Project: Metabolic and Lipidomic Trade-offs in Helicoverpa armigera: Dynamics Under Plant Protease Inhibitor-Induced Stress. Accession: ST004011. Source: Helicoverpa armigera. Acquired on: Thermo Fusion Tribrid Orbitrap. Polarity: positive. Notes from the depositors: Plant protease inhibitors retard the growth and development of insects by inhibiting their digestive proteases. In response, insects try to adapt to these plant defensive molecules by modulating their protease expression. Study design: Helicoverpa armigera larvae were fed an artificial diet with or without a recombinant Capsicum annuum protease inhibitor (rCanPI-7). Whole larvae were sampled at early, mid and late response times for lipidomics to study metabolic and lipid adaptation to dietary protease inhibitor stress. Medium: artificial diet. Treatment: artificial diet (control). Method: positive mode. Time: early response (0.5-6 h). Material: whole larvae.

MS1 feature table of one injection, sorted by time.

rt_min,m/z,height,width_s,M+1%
13.11,905.6063,1.1e5,27,-
13.11,583.5493,9.6e4,14,-
13.14,696.6507,2.7e5,14,42
13.14,662.6067,2.1e5,12,43
13.14,625.5965,9.9e4,8,-
13.17,863.6745,3.1e5,18,65
13.17,644.5962,2.1e5,12,-
13.17,919.7797,1.6e5,25,-
13.17,406.3293,1.5e5,54,-
13.17,928.7098,1.3e5,18,-
13.17,923.7320,1.2e5,14,86
13.17,688.6226,1.1e5,10,-
13.17,894.7771,1.1e5,31,-
13.17,866.6653,9.0e4,13,-
13.21,878.7462,1.1e6,21,-
13.21,889.6904,7.0e5,14,59
13.21,959.8048,6.5e5,25,52
13.21,883.7011,5.3e5,12,63
13.21,931.6797,3.8e5,12,53
13.21,957.7886,3.7e5,42,-
13.21,744.5928,3.4e5,16,57
13.21,654.6035,3.1e5,13,48
13.21,925.6897,2.2e5,31,52
13.21,794.6880,1.7e5,16,-
13.21,659.5588,1.7e5,8,-
13.21,604.6032,1.6e5,12,-
13.21,768.6720,1.3e5,12,-
13.21,712.6456,1.0e5,14,-
13.24,776.6172,5.1e5,27,56
13.24,786.6376,4.1e5,31,51
13.24,795.6355,2.6e5,16,47
13.24,953.7209,2.2e5,27,-
13.24,629.3786,1.6e5,18,-
13.24,677.5125,1.2e5,14,-
13.24,703.5636,1.0e5,8,-
13.24,651.6480,7.8e4,13,-
13.27,698.6088,9.6e5,10,47
13.27,687.5541,5.1e5,13,37
13.27,672.5933,3.7e5,11,37
13.27,738.6614,3.1e5,12,52
13.27,824.6146,2.3e5,18,66
13.27,927.7057,2.1e5,25,-
13.27,540.4477,7.3e4,38,-
13.30,880.7618,1.2e6,32,66
13.30,708.6145,1.1e6,13,43
13.30,647.4277,6.6e5,11,33
13.30,885.7161,4.8e5,31,58
13.30,846.7192,4.2e5,13,42
13.30,648.4302,2.9e5,13,-
13.30,958.8104,2.8e5,27,-
13.30,999.8107,2.1e5,11,51
13.30,384.3473,1.8e5,126,-
13.30,856.7040,1.8e5,11,-
13.30,982.7844,1.8e5,11,53
13.30,391.2844,1.7e5,78,-
13.30,713.5700,1.6e5,10,-
13.30,807.6362,1.6e5,13,-
13.30,963.7635,1.6e5,25,62
13.30,659.5927,1.6e5,19,-
13.30,676.6606,1.5e5,11,-
13.30,646.6129,1.4e5,15,-
13.30,808.6393,1.4e5,15,-
13.30,910.6971,1.4e5,13,-
13.30,820.7033,1.4e5,23,-
13.30,851.6748,1.2e5,13,-
13.30,870.7552,1.2e5,11,-
13.30,955.7353,1.2e5,15,-
13.30,650.6088,1.1e5,13,-
13.30,900.7314,9.1e4,11,-
13.30,782.6882,9.0e4,15,-
13.30,654.6397,8.8e4,18,-
13.30,773.3567,8.1e4,10,-
13.30,857.7429,7.2e4,8,-
13.30,742.5397,6.4e4,13,-
13.33,879.7468,1.2e6,19,-
13.33,853.7290,5.6e5,13,66
13.33,898.7503,5.3e5,13,55
13.33,961.8244,2.8e5,32,-
13.33,668.6562,2.1e5,13,-
13.33,680.6192,2.0e5,13,-
13.33,698.6664,1.2e5,13,-
13.33,445.2882,1.1e5,25,-
13.33,903.7068,1.1e5,13,-
13.33,1009.8039,8.0e4,7,-
13.33,473.3993,6.1e4,17,-
13.33,279.1591,5.7e4,15,-
13.37,819.6273,4.3e5,9,57
13.37,808.7037,3.8e5,11,49
13.37,877.6904,3.4e5,19,64
13.37,920.7918,2.0e5,29,85
13.37,636.6301,1.7e5,11,52
13.37,710.6668,1.6e5,9,-
13.37,843.7085,1.2e5,13,-
13.37,648.6291,1.1e5,11,-
13.37,1059.6932,8.2e4,11,-
13.40,834.7192,1.2e6,15,62
13.40,832.2416,9.6e5,13,78
13.40,805.6801,8.0e5,17,56
13.40,715.5469,7.2e5,11,38
13.40,670.5989,4.7e5,15,53
13.40,839.6748,2.8e5,13,53
13.40,783.5352,2.5e5,13,63
13.40,625.5773,1.9e5,9,-
13.40,663.5323,1.4e5,7,-
13.40,1025.8279,1.1e5,11,-
13.40,859.2530,6.6e4,9,-
13.43,668.6199,9.9e5,11,45
13.43,828.6488,6.9e5,32,53
13.43,673.5752,3.5e5,9,38
13.43,696.6146,2.2e5,17,66
13.43,881.6652,1.8e5,11,-
13.43,1032.6741,1.7e5,9,-
13.43,720.6875,1.4e5,11,-
13.43,772.2752,1.3e5,13,-
13.43,844.7098,1.3e5,22,-
13.46,869.7242,1.0e6,17,72
13.46,802.6702,2.6e5,11,-
13.46,886.6994,1.4e5,17,-
13.46,1058.6889,1.2e5,13,-
13.46,630.5502,1.1e5,15,-
13.46,919.5092,8.3e4,9,-
13.46,922.8042,8.1e4,30,-
13.49,912.7136,8.0e5,11,58
13.49,897.7451,3.9e5,15,-
13.49,882.7209,3.4e5,15,43
13.49,926.7817,3.1e5,18,55
13.49,1050.8463,2.8e5,9,70
13.49,228.1900,2.6e5,11,-
13.49,985.7099,2.4e5,15,57
13.49,912.6836,1.8e5,7,-
13.49,907.6805,1.8e5,20,86
13.49,228.4406,1.8e5,9,-
13.49,913.7002,1.7e5,11,-
13.49,965.7787,1.5e5,29,-
13.49,829.6803,1.5e5,17,67
13.49,975.6805,1.3e5,9,64
13.49,705.5181,1.2e5,20,-
13.49,722.6302,8.8e4,11,-
13.49,599.5045,8.8e4,20,-
13.49,1024.8353,7.6e4,9,-
13.52,694.6354,8.1e5,11,66
13.52,775.6705,7.5e5,17,-
13.52,689.5701,5.7e5,17,-
13.52,764.6560,4.6e5,9,61
13.52,954.7894,2.8e5,13,-
13.52,822.7190,2.6e5,15,37
13.52,712.6826,1.6e5,11,-
13.52,772.6822,1.5e5,9,47
13.52,953.7936,1.5e5,13,-
13.52,228.1937,1.4e5,11,-
13.52,638.6455,1.3e5,13,-
13.52,228.4441,9.8e4,11,-
13.52,385.3508,9.8e4,20,-
13.52,566.8894,9.8e4,17,-
13.52,691.5767,9.5e4,11,-
13.52,705.5442,8.4e4,11,-
13.52,316.2120,8.1e4,15,-
13.52,785.6295,7.1e4,13,-
13.52,556.4427,6.7e4,13,-
13.55,812.6777,1.6e5,11,50
13.55,858.7559,1.0e5,20,-
13.55,938.7821,9.5e4,17,-
13.55,498.9016,9.3e4,32,-
13.55,829.7288,8.7e4,11,-
13.55,621.3937,8.0e4,20,-
13.55,741.6810,6.1e4,7,-
13.58,810.7193,2.1e5,15,50
13.58,721.5785,2.1e5,13,47
13.58,430.9139,2.0e5,52,-
13.58,650.6455,1.8e5,15,-
13.58,577.3674,1.6e5,15,-
13.58,293.2110,1.3e5,116,-
13.58,511.8295,1.0e5,44,-
13.58,832.7394,1.0e5,13,-
13.58,468.3896,8.4e4,62,-
13.58,624.8479,8.1e4,9,-
13.58,757.5584,7.8e4,20,-
13.58,512.4159,7.7e4,38,-
13.58,556.8607,6.0e4,11,-
13.61,610.5774,2.9e5,13,46
13.61,636.5930,2.4e5,11,-
13.61,715.5855,2.1e5,15,52
13.61,741.6012,1.1e5,9,-
13.61,635.5981,9.2e4,15,-
13.61,226.9515,8.7e4,17,-
13.61,872.7704,8.5e4,11,-
13.61,895.6824,7.8e4,7,-
13.61,429.0890,5.9e4,13,-
13.64,879.7066,9.7e5,13,58
13.64,736.6459,6.9e5,13,54
13.64,848.7353,5.8e5,20,66
13.64,774.6380,5.0e5,25,48
13.64,855.7451,4.6e5,11,55
13.64,960.8244,3.5e5,47,-
13.64,905.7230,2.9e5,13,67
13.64,763.6642,2.7e5,15,-
13.64,690.5733,2.6e5,15,-
13.64,809.6518,1.4e5,22,-
13.64,726.6407,1.2e5,7,48
13.64,853.6905,9.6e4,22,80
